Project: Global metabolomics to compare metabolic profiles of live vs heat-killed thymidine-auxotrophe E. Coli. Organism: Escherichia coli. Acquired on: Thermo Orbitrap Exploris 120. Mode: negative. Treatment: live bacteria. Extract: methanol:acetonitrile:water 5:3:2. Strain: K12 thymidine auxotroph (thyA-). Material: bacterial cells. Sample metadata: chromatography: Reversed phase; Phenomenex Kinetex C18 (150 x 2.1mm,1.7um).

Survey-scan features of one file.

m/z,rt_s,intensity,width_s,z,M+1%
301.096,109,5.8e5,5,-,-
103.040,109,3.3e5,14,-,-
279.127,109,1.3e5,4,-,-
521.119,109,1.2e5,5,-,-
118.016,109,9.1e4,12,-,-
225.113,109,9.0e4,5,-,-
329.110,109,8.8e4,3,-,-
357.014,109,8.7e4,6,-,-
73.029,109,7.6e4,1,-,-
568.051,109,6.6e4,5,-,-
359.011,109,6.1e4,4,-,-
381.048,109,6.0e4,5,-,-
300.098,110,6.2e5,6,1,31
300.102,110,6.2e5,6,1,31
229.145,110,5.8e5,2,-,-
431.229,110,5.1e5,2,1,23
363.942,110,1.9e5,6,-,-
242.074,110,1.4e5,6,-,-
305.161,110,1.4e5,4,-,-
416.980,110,1.2e5,8,-,-
321.081,110,1.1e5,4,-,-
342.999,110,7.3e4,6,-,-
341.109,110,6.8e4,3,-,-
414.995,110,6.5e4,5,-,-
303.991,110,6.4e4,5,-,-
441.162,110,6.1e4,2,-,-
343.213,110,6.0e4,5,-,-
127.001,110,6.8e5,12,-,-
117.929,110,6.6e5,5,-,-
533.224,110,4.3e5,2,1,27
121.030,110,3.2e5,7,-,-
412.998,110,1.5e5,4,-,-
115.076,110,1.4e5,7,-,-
333.156,110,1.2e5,6,-,-
366.221,110,1.1e5,2,-,-
222.070,110,9.2e4,5,-,-
199.170,110,6.6e4,6,-,-
269.069,110,6.4e4,3,-,-
140.986,110,6.3e4,6,-,-
332.970,110,6.2e4,4,-,-
